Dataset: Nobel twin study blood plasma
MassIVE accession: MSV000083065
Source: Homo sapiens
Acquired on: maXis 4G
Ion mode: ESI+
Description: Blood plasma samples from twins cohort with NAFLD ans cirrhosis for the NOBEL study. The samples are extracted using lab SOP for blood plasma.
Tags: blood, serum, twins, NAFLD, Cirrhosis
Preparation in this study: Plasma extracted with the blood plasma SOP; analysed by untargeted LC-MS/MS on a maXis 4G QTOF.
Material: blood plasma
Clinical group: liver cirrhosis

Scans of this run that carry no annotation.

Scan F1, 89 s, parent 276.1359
84.044, Intensität 50
84.958, Intensität 57
100.111, Intensität 538
123.089, Intensität 67
131.051, Intensität 61
132.054, Intensität 104
133.054, Intensität 130
139.012, Intensität 62
149.022, Intensität 47
149.053, Intensität 65
170.971, Intensität 49
183.913, Intensität 47
184.053, Intensität 73
199.034, Intensität 49
220.043, Intensität 61
220.071, Intensität 73
237.060, Intensität 82
276.136, Intensität 1000

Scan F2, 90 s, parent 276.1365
100.111, Intensität 805
109.102, Intensität 33
113.025, Intensität 33
184.051, Intensität 83
220.073, Intensität 41
235.022, Intensität 35
276.136, Intensität 1000

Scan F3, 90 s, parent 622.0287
146.058, Intensität 29
186.960, Intensität 32
188.070, Intensität 110
189.081, Intensität 31
205.096, Intensität 94
225.928, Intensität 30
227.076, Intensität 46
227.923, Intensität 27
243.939, Intensität 25
248.918, Intensität 25
269.940, Intensität 43
288.924, Intensität 26
331.957, Intensität 33
455.987, Intensität 28
475.992, Intensität 31
540.008, Intensität 94
541.050, Intensität 27
622.028, Intensität 1000

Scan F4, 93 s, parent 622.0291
132.082, Intensität 45
146.058, Intensität 109
188.071, Intensität 161
205.067, Intensität 37
205.096, Intensität 207
207.983, Intensität 40
221.938, Intensität 41
227.927, Intensität 73
243.942, Intensität 40
290.932, Intensität 46
331.943, Intensität 60
349.963, Intensität 38
393.972, Intensität 43
411.980, Intensität 41
477.985, Intensität 52
540.003, Intensität 151
558.019, Intensität 67
622.030, Intensität 1000

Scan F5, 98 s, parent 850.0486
175.991, Intensität 67
227.092, Intensität 54
227.927, Intensität 85
283.993, Intensität 54
299.927, Intensität 73
419.988, Intensität 53
432.959, Intensität 53
462.048, Intensität 53
543.948, Intensität 66
563.974, Intensität 54
600.531, Intensität 59
635.971, Intensität 66
675.981, Intensität 111
721.014, Intensität 60
786.085, Intensität 59
807.999, Intensität 1000
809.002, Intensität 177
850.040, Intensität 283

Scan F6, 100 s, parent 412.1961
136.061, Intensität 166
141.014, Intensität 46
162.041, Intensität 106
190.016, Intensität 58
201.002, Intensität 46
213.101, Intensität 44
218.969, Intensität 67
236.162, Intensität 151
240.024, Intensität 41
263.951, Intensität 44
264.108, Intensität 51
266.015, Intensität 53
268.967, Intensität 67
281.099, Intensität 160
299.041, Intensität 44
300.880, Intensität 43
329.136, Intensität 43
412.195, Intensität 1000

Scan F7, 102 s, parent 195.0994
89.061, Intensität 95
99.004, Intensität 171
109.067, Intensität 221
121.028, Intensität 140
135.043, Intensität 406
137.042, Intensität 189
138.076, Intensität 117
150.110, Intensität 324
152.816, Intensität 99
154.943, Intensität 144
168.124, Intensität 189
169.961, Intensität 225
177.050, Intensität 221
180.098, Intensität 72
180.141, Intensität 149
191.004, Intensität 167
195.097, Intensität 1000

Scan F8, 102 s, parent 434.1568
132.058, Intensität 75
167.028, Intensität 48
182.042, Intensität 66
184.052, Intensität 1000
185.056, Intensität 120
186.050, Intensität 259
258.111, Intensität 53
360.085, Intensität 119
362.079, Intensität 55
378.092, Intensität 68
432.100, Intensität 51
434.160, Intensität 392

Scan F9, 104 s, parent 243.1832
83.051, Intensität 275
84.954, Intensität 198
85.028, Intensität 841
102.093, Intensität 709
111.074, Intensität 225
113.026, Intensität 181
123.116, Intensität 302
150.098, Intensität 203
162.057, Intensität 214
162.074, Intensität 209
173.037, Intensität 203
184.066, Intensität 192
185.083, Intensität 319
199.091, Intensität 209
215.143, Intensität 253
226.143, Intensität 192
228.065, Intensität 198
243.185, Intensität 1000

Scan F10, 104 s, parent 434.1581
85.030, Intensität 80
132.056, Intensität 181
146.059, Intensität 87
149.960, Intensität 84
167.025, Intensität 149
168.981, Intensität 145
178.038, Intensität 120
184.053, Intensität 1000
186.046, Intensität 94
202.045, Intensität 89
224.093, Intensität 84
258.126, Intensität 99
258.193, Intensität 123
262.004, Intensität 96
273.000, Intensität 84
341.115, Intensität 94
361.079, Intensität 84
434.152, Intensität 366

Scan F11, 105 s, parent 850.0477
175.035, Intensität 70
176.029, Intensität 61
187.958, Intensität 59
225.931, Intensität 101
227.927, Intensität 161
228.905, Intensität 107
245.937, Intensität 135
248.920, Intensität 61
299.920, Intensität 61
319.930, Intensität 67
359.947, Intensität 80
421.818, Intensität 54
553.066, Intensität 58
675.985, Intensität 85
746.629, Intensität 57
808.002, Intensität 1000
808.991, Intensität 176
850.040, Intensität 215

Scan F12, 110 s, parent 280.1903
105.011, Intensität 600
131.001, Intensität 486
134.972, Intensität 486
135.015, Intensität 1000
153.999, Intensität 586
164.998, Intensität 443
171.030, Intensität 457
184.084, Intensität 629
189.770, Intensität 372
198.928, Intensität 571
199.030, Intensität 486
199.136, Intensität 443
219.110, Intensität 400
221.086, Intensität 557
254.931, Intensität 529
256.027, Intensität 486
256.094, Intensität 672
262.195, Intensität 557

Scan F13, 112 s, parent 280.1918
83.084, Intensität 73
93.068, Intensität 80
148.986, Intensität 102
151.147, Intensität 90
159.028, Intensität 102
161.095, Intensität 75
162.089, Intensität 88
177.014, Intensität 80
179.036, Intensität 75
191.120, Intensität 114
194.029, Intensität 73
204.139, Intensität 75
206.058, Intensität 80
221.078, Intensität 80
223.089, Intensität 153
256.088, Intensität 114
262.176, Intensität 83
280.190, Intensität 1000

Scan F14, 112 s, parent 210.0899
88.954, Intensität 55
99.001, Intensität 120
111.076, Intensität 57
118.941, Intensität 51
121.063, Intensität 62
126.048, Intensität 58
133.104, Intensität 70
149.019, Intensität 134
149.071, Intensität 57
150.048, Intensität 58
153.018, Intensität 72
166.070, Intensität 67
168.981, Intensität 65
180.080, Intensität 331
181.100, Intensität 65
182.099, Intensität 84
188.986, Intensität 57
210.091, Intensität 1000

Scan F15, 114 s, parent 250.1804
106.073, Intensität 65
108.910, Intensität 49
117.094, Intensität 57
125.940, Intensität 58
130.960, Intensität 52
131.971, Intensität 49
132.084, Intensität 63
159.005, Intensität 44
159.098, Intensität 83
172.103, Intensität 55
175.091, Intensität 68
178.983, Intensität 71
189.960, Intensität 102
191.967, Intensität 67
201.985, Intensität 47
221.014, Intensität 55
237.003, Intensität 55
250.184, Intensität 1000

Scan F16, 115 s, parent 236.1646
84.959, Intensität 100
108.081, Intensität 277
130.051, Intensität 51
132.959, Intensität 46
134.102, Intensität 81
136.077, Intensität 46
140.001, Intensität 41
143.025, Intensität 87
149.068, Intensität 24
179.019, Intensität 32
179.067, Intensität 31
183.148, Intensität 87
187.023, Intensität 42
194.098, Intensität 37
202.084, Intensität 81
216.157, Intensität 59
236.167, Intensität 1000

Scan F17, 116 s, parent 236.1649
78.996, Intensität 80
93.057, Intensität 77
108.079, Intensität 203
109.022, Intensität 104
109.080, Intensität 85
123.079, Intensität 75
141.127, Intensität 72
144.995, Intensität 82
157.048, Intensität 68
164.904, Intensität 77
171.043, Intensität 92
177.008, Intensität 80
191.018, Intensität 85
192.999, Intensität 68
195.111, Intensität 169
218.150, Intensität 72
219.122, Intensität 85
236.162, Intensität 1000

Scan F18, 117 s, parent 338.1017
84.045, Intensität 52
84.961, Intensität 62
106.049, Intensität 80
148.076, Intensität 83
184.053, Intensität 204
186.047, Intensität 93
197.094, Intensität 1000
198.997, Intensität 57
216.101, Intensität 49
239.953, Intensität 72
259.083, Intensität 46
264.006, Intensität 165
277.055, Intensität 93
282.018, Intensität 121
284.006, Intensität 59
289.029, Intensität 70
327.157, Intensität 49
338.102, Intensität 657

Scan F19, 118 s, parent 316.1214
102.051, Intensität 15
102.092, Intensität 26
149.060, Intensität 14
158.029, Intensität 19
193.139, Intensität 18
197.041, Intensität 15
209.127, Intensität 15
236.169, Intensität 28
238.956, Intensität 23
241.108, Intensität 17
242.033, Intensität 18
259.113, Intensität 30
270.117, Intensität 16
271.083, Intensität 15
272.230, Intensität 19
298.124, Intensität 34
301.113, Intensität 19
316.122, Intensität 1000

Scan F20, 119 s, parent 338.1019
130.047, Intensität 110
131.054, Intensität 107
167.029, Intensität 271
184.051, Intensität 871
185.054, Intensität 134
186.048, Intensität 247
194.930, Intensität 110
197.095, Intensität 1000
198.101, Intensität 238
215.107, Intensität 241
216.105, Intensität 110
224.128, Intensität 121
253.065, Intensität 134
264.011, Intensität 444
277.046, Intensität 337
282.024, Intensität 414
295.060, Intensität 189
338.100, Intensität 978

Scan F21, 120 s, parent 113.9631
90.947, Intensität 200
91.004, Intensität 62
113.964, Intensität 1000

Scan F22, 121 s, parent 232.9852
125.936, Intensität 78
136.048, Intensität 125
138.062, Intensität 64
143.997, Intensität 139
145.005, Intensität 98
153.031, Intensität 348
154.032, Intensität 186
165.001, Intensität 128
168.946, Intensität 135
168.995, Intensität 84
181.037, Intensität 78
185.093, Intensität 149
213.077, Intensität 78
232.987, Intensität 1000

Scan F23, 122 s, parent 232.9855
84.961, Intensität 102
107.083, Intensität 82
123.084, Intensität 77
142.976, Intensität 90
143.992, Intensität 87
153.031, Intensität 205
154.031, Intensität 66
155.012, Intensität 51
155.107, Intensität 95
171.100, Intensität 84
174.970, Intensität 79
187.035, Intensität 100
187.154, Intensität 77
198.121, Intensität 82
202.937, Intensität 100
211.063, Intensität 105
232.988, Intensität 1000

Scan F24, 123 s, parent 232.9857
105.070, Intensität 82
107.033, Intensität 72
111.056, Intensität 42
117.954, Intensität 89
125.936, Intensität 93
153.029, Intensität 154
160.110, Intensität 56
174.117, Intensität 68
187.025, Intensität 61
188.141, Intensität 49
197.119, Intensität 65
213.013, Intensität 63
217.078, Intensität 75
217.107, Intensität 65
218.135, Intensität 79
232.984, Intensität 1000

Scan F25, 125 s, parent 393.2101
143.983, Intensität 108
149.024, Intensität 89
166.002, Intensität 97
169.072, Intensität 100
198.117, Intensität 100
199.094, Intensität 108
200.031, Intensität 121
201.130, Intensität 94
215.072, Intensität 131
216.071, Intensität 87
234.806, Intensität 102
258.944, Intensität 89
262.992, Intensität 87
281.007, Intensität 147
300.003, Intensität 100
322.871, Intensität 110
329.184, Intensität 105
393.210, Intensität 1000

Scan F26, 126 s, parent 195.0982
85.062, Intensität 147
131.923, Intensität 114
132.973, Intensität 152
138.067, Intensität 133
148.057, Intensität 185
149.014, Intensität 194
167.073, Intensität 185
170.977, Intensität 218
172.013, Intensität 109
185.014, Intensität 199
195.100, Intensität 1000

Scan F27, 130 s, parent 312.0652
93.032, Intensität 85
108.044, Intensität 87
119.073, Intensität 211
120.074, Intensität 87
123.031, Intensität 94
134.058, Intensität 223
146.060, Intensität 148
160.083, Intensität 167
161.081, Intensität 157
165.063, Intensität 99
176.075, Intensität 107
176.996, Intensität 198
188.026, Intensität 150
198.021, Intensität 346
202.102, Intensität 177
206.111, Intensität 102
294.059, Intensität 90
312.070, Intensität 1000

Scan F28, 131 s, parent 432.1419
85.028, Intensität 125
113.025, Intensität 137
130.064, Intensität 128
131.073, Intensität 322
139.013, Intensität 150
166.040, Intensität 219
168.041, Intensität 169
172.955, Intensität 144
184.050, Intensität 1000
256.998, Intensität 125
258.093, Intensität 122
266.953, Intensität 116
271.020, Intensität 125
274.150, Intensität 119
278.041, Intensität 134
347.009, Intensität 166
370.090, Intensität 122
432.145, Intensität 987

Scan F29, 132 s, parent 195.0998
84.956, Intensität 46
105.068, Intensität 46
120.834, Intensität 51
121.029, Intensität 1000
135.041, Intensität 105
154.978, Intensität 43
156.010, Intensität 55
172.975, Intensität 52
181.131, Intensität 63
195.096, Intensität 179

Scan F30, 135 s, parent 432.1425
85.026, Intensität 83
131.072, Intensität 213
139.027, Intensität 43
141.022, Intensität 41
166.042, Intensität 148
167.019, Intensität 77
168.041, Intensität 47
168.052, Intensität 43
184.050, Intensität 165
185.059, Intensität 57
186.048, Intensität 71
238.099, Intensität 50
256.115, Intensität 80
260.060, Intensität 52
391.091, Intensität 50
404.785, Intensität 42
415.270, Intensität 42
432.143, Intensität 1000

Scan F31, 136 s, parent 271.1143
97.063, Intensität 63
123.041, Intensität 65
139.028, Intensität 84
166.043, Intensität 69
167.019, Intensität 108
168.052, Intensität 94
181.077, Intensität 62
183.035, Intensität 60
186.062, Intensität 65
190.130, Intensität 87
192.085, Intensität 60
210.093, Intensität 376
226.071, Intensität 108
232.090, Intensität 82
254.095, Intensität 1000
255.098, Intensität 87
256.098, Intensität 77
260.025, Intensität 81

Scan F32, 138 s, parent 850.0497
150.060, Intensität 57
182.965, Intensität 67
185.948, Intensität 92
245.938, Intensität 150
286.888, Intensität 57
386.928, Intensität 56
598.828, Intensität 57
652.730, Intensität 59
655.978, Intensität 59
656.969, Intensität 57
661.727, Intensität 56
675.987, Intensität 129
695.997, Intensität 57
746.946, Intensität 60
807.925, Intensität 57
808.001, Intensität 1000
808.996, Intensität 96
850.050, Intensität 394

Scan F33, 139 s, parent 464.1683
103.037, Intensität 174
157.110, Intensität 197
191.978, Intensität 211
203.102, Intensität 178
214.063, Intensität 1000
215.064, Intensität 446
216.119, Intensität 216
249.106, Intensität 178
286.109, Intensität 244
290.135, Intensität 277
305.920, Intensität 202
390.807, Intensität 197
392.095, Intensität 183
402.371, Intensität 178
407.182, Intensität 643
460.274, Intensität 188
461.170, Intensität 174
464.173, Intensität 925

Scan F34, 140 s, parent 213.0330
84.959, Intensität 161
104.061, Intensität 128
125.988, Intensität 198
132.041, Intensität 766
133.052, Intensität 198
149.071, Intensität 235
149.930, Intensität 243
150.032, Intensität 144
150.055, Intensität 864
151.056, Intensität 185
151.118, Intensität 255
157.083, Intensität 210
159.117, Intensität 128
159.966, Intensität 136
170.958, Intensität 132
173.967, Intensität 119
187.025, Intensität 152
213.034, Intensität 1000

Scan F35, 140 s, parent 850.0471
130.104, Intensität 51
159.081, Intensität 63
161.032, Intensität 54
200.959, Intensität 81
209.088, Intensität 51
226.124, Intensität 66
235.051, Intensität 55
236.954, Intensität 61
246.920, Intensität 65
253.173, Intensität 54
299.927, Intensität 67
540.892, Intensität 59
563.960, Intensität 74
807.894, Intensität 88
808.005, Intensität 1000
809.001, Intensität 261
846.116, Intensität 61
850.041, Intensität 245

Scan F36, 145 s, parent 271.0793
83.085, Intensität 62
116.004, Intensität 91
123.038, Intensität 62
124.044, Intensität 62
131.001, Intensität 91
147.017, Intensität 64
153.919, Intensität 64
167.028, Intensität 66
196.055, Intensität 66
206.969, Intensität 66
209.025, Intensität 64
210.087, Intensität 125
212.148, Intensität 66
225.043, Intensität 123
225.079, Intensität 64
253.101, Intensität 60
254.927, Intensität 62
271.082, Intensität 1000

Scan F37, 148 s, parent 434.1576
113.022, Intensität 93
131.032, Intensität 31
137.955, Intensität 34
141.018, Intensität 35
153.032, Intensität 30
159.029, Intensität 158
168.056, Intensität 716
169.064, Intensität 152
170.054, Intensität 320
186.071, Intensität 98
231.099, Intensität 32
258.118, Intensität 37
273.126, Intensität 32
287.116, Intensität 31
333.663, Intensität 29
343.986, Intensität 39
416.162, Intensität 32
434.159, Intensität 1000

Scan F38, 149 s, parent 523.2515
89.058, Intensität 193
155.984, Intensität 193
175.083, Intensität 232
225.060, Intensität 254
273.122, Intensität 917
278.952, Intensität 210
280.947, Intensität 227
340.066, Intensität 166
355.167, Intensität 188
395.896, Intensität 199
476.770, Intensität 166
489.545, Intensität 193
498.494, Intensität 1000
502.249, Intensität 227
507.504, Intensität 332
508.000, Intensität 365
508.358, Intensität 188
520.346, Intensität 276

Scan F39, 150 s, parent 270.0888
84.960, Intensität 161
119.068, Intensität 137
139.037, Intensität 121
140.035, Intensität 108
155.041, Intensität 137
157.089, Intensität 97
166.040, Intensität 250
181.064, Intensität 113
189.003, Intensität 108
195.100, Intensität 97
196.077, Intensität 534
206.071, Intensität 287
211.047, Intensität 113
212.074, Intensität 111
224.045, Intensität 113
224.084, Intensität 1000
226.088, Intensität 179
270.088, Intensität 832

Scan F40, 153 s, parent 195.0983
101.978, Intensität 46
109.064, Intensität 106
113.962, Intensität 118
114.953, Intensität 137
116.908, Intensität 65
125.073, Intensität 137
133.100, Intensität 103
134.998, Intensität 137
135.044, Intensität 437
138.060, Intensität 114
148.993, Intensität 152
151.098, Intensität 110
151.936, Intensität 114
154.125, Intensität 198
161.096, Intensität 84
172.957, Intensität 114
185.119, Intensität 186
195.099, Intensität 1000

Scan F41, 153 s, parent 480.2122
130.063, Intensität 112
179.101, Intensität 102
188.045, Intensität 107
195.086, Intensität 127
212.093, Intensität 122
225.100, Intensität 182
229.038, Intensität 102
247.170, Intensität 107
267.118, Intensität 102
285.125, Intensität 427
286.146, Intensität 165
304.166, Intensität 140
358.173, Intensität 117
359.090, Intensität 132
375.170, Intensität 150
379.982, Intensität 107
473.243, Intensität 110
480.213, Intensität 1000

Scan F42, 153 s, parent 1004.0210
80.947, Intensität 96
84.080, Intensität 147
110.072, Intensität 92
323.121, Intensität 82
413.021, Intensität 75
427.850, Intensität 73
463.473, Intensität 76
519.510, Intensität 69
522.865, Intensität 65
533.242, Intensität 65
541.174, Intensität 75
595.412, Intensität 63
689.966, Intensität 71
712.612, Intensität 82
787.065, Intensität 69
841.756, Intensität 65
943.996, Intensität 1000
944.994, Intensität 206

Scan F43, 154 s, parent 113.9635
90.950, Intensität 168
97.065, Intensität 91
100.934, Intensität 71
113.964, Intensität 1000

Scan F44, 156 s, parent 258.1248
95.087, Intensität 52
101.069, Intensität 52
116.061, Intensität 98
125.059, Intensität 43
132.085, Intensität 45
140.035, Intensität 45
147.050, Intensität 51
151.026, Intensität 60
168.058, Intensität 1000
169.059, Intensität 78
170.058, Intensität 127
183.045, Intensität 58
186.068, Intensität 71
199.102, Intensität 43
200.114, Intensität 46
201.113, Intensität 56
240.093, Intensität 130
258.124, Intensität 604

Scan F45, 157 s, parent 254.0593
92.048, Intensität 118
93.056, Intensität 132
97.063, Intensität 85
108.046, Intensität 308
120.080, Intensität 78
142.102, Intensität 99
147.078, Intensität 134
156.012, Intensität 614
165.094, Intensität 141
177.021, Intensität 91
195.061, Intensität 105
209.121, Intensität 81
212.150, Intensität 116
232.048, Intensität 101
238.064, Intensität 99
238.095, Intensität 229
239.094, Intensität 91
254.061, Intensität 1000

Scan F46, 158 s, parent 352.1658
103.052, Intensität 35
118.066, Intensität 34
120.079, Intensität 664
121.080, Intensität 88
132.082, Intensität 47
146.059, Intensität 150
147.096, Intensität 42
159.093, Intensität 47
160.099, Intensität 34
161.024, Intensität 33
188.070, Intensität 561
189.065, Intensität 38
205.098, Intensität 656
206.097, Intensität 44
232.991, Intensität 39
262.062, Intensität 33
323.967, Intensität 39
352.170, Intensität 1000

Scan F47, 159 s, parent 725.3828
132.083, Intensität 203
135.002, Intensität 203
138.130, Intensität 230
173.129, Intensität 272
191.123, Intensität 175
207.030, Intensität 194
286.953, Intensität 184
316.089, Intensität 180
320.943, Intensität 175
359.197, Intensität 281
476.224, Intensität 207
494.651, Intensität 217
499.721, Intensität 180
513.493, Intensität 281
555.260, Intensität 235
600.333, Intensität 180
602.925, Intensität 226
725.383, Intensität 1000

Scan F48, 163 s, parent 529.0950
158.005, Intensität 41
192.086, Intensität 44
207.064, Intensität 297
208.075, Intensität 56
211.083, Intensität 42
275.989, Intensität 48
276.041, Intensität 1000
277.038, Intensität 107
278.027, Intensität 75
279.082, Intensität 65
279.115, Intensität 101
288.085, Intensität 41
303.123, Intensität 58
446.158, Intensität 42
452.901, Intensität 44
466.313, Intensität 70
471.035, Intensität 49
498.487, Intensität 69

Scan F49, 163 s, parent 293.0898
83.085, Intensität 116
109.100, Intensität 92
123.119, Intensität 108
130.066, Intensität 111
139.050, Intensität 86
152.061, Intensität 105
168.960, Intensität 119
175.148, Intensität 89
195.104, Intensität 119
209.959, Intensität 92
211.026, Intensität 92
216.068, Intensität 97
216.977, Intensität 86
252.890, Intensität 121
253.019, Intensität 97
273.105, Intensität 102
273.948, Intensität 97
293.093, Intensität 1000

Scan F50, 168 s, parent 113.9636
90.948, Intensität 138
113.963, Intensität 1000

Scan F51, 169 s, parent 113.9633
90.948, Intensität 118
96.046, Intensität 58
97.027, Intensität 53
113.964, Intensität 1000

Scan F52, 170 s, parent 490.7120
86.098, Intensität 73
110.070, Intensität 292
121.038, Intensität 79
130.071, Intensität 75
144.026, Intensität 113
163.058, Intensität 111
210.092, Intensität 134
230.990, Intensität 66
256.060, Intensität 86
267.167, Intensität 72
271.025, Intensität 70
289.039, Intensität 73
307.055, Intensität 66
316.150, Intensität 66
366.921, Intensität 73
410.077, Intensität 79
435.090, Intensität 86
490.711, Intensität 1000

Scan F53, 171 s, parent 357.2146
115.040, Intensität 101
123.115, Intensität 71
131.071, Intensität 54
143.096, Intensität 199
159.067, Intensität 240
180.948, Intensität 43
191.028, Intensität 45
202.108, Intensität 137
203.113, Intensität 47
216.123, Intensität 141
230.151, Intensität 49
242.141, Intensität 58
245.151, Intensität 56
250.155, Intensität 1000
251.162, Intensität 50
263.173, Intensität 44
290.942, Intensität 45
357.216, Intensität 631

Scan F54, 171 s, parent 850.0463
139.030, Intensität 54
169.079, Intensität 67
237.963, Intensität 75
241.136, Intensität 53
252.916, Intensität 56
319.933, Intensität 112
366.851, Intensität 54
378.991, Intensität 60
383.958, Intensität 53
386.928, Intensität 53
409.187, Intensität 54
488.099, Intensität 62
543.968, Intensität 70
576.266, Intensität 75
675.979, Intensität 165
808.002, Intensität 1000
832.428, Intensität 57
850.047, Intensität 331

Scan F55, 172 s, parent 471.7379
86.097, Intensität 1000
130.063, Intensität 283
132.102, Intensität 638
142.064, Intensität 268
163.979, Intensität 181
167.003, Intensität 177
170.087, Intensität 173
173.125, Intensität 224
248.109, Intensität 161
251.139, Intensität 169
252.133, Intensität 173
278.087, Intensität 201
288.133, Intensität 209
296.168, Intensität 201
397.157, Intensität 193
397.191, Intensität 165
429.079, Intensität 268
429.217, Intensität 197

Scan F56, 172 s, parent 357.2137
158.854, Intensität 85
159.064, Intensität 176
173.134, Intensität 91
181.083, Intensität 83
189.003, Intensität 78
202.104, Intensität 244
216.127, Intensität 139
250.157, Intensität 989
276.093, Intensität 87
279.234, Intensität 104
291.194, Intensität 78
297.029, Intensität 80
305.966, Intensität 89
315.066, Intensität 104
327.084, Intensität 76
331.216, Intensität 139
337.046, Intensität 85
357.213, Intensität 1000

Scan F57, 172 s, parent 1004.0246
189.088, Intensität 108
197.134, Intensität 71
221.090, Intensität 78
332.716, Intensität 100
342.093, Intensität 84
485.389, Intensität 87
545.438, Intensität 91
612.087, Intensität 113
738.984, Intensität 69
774.184, Intensität 91
782.851, Intensität 78
792.256, Intensität 108
827.494, Intensität 97
855.066, Intensität 125
943.990, Intensität 1000
944.992, Intensität 303
968.117, Intensität 84
1001.221, Intensität 91

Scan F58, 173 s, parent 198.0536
109.103, Intensität 842
114.982, Intensität 316
126.978, Intensität 562
129.049, Intensität 649
133.104, Intensität 368
137.056, Intensität 456
156.969, Intensität 368
158.969, Intensität 597
161.096, Intensität 614
168.067, Intensität 491
176.974, Intensität 421
181.065, Intensität 1000
195.003, Intensität 491

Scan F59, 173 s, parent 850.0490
165.942, Intensität 81
227.925, Intensität 83
236.955, Intensität 76
313.004, Intensität 76
326.010, Intensität 53
431.949, Intensität 47
451.958, Intensität 77
471.981, Intensität 60
484.452, Intensität 49
534.146, Intensität 67
661.081, Intensität 59
668.095, Intensität 61
675.963, Intensität 81
762.906, Intensität 55
808.001, Intensität 1000
808.994, Intensität 303
846.382, Intensität 75
850.042, Intensität 258

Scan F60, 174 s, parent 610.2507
114.059, Intensität 58
114.093, Intensität 279
195.037, Intensität 57
195.066, Intensität 188
207.064, Intensität 111
243.093, Intensität 61
286.117, Intensität 80
349.158, Intensität 76
356.095, Intensität 72
434.219, Intensität 1000
435.216, Intensität 218
443.961, Intensität 54
466.946, Intensität 57
484.727, Intensität 57
485.091, Intensität 55
497.037, Intensität 57
524.008, Intensität 66
610.248, Intensität 180
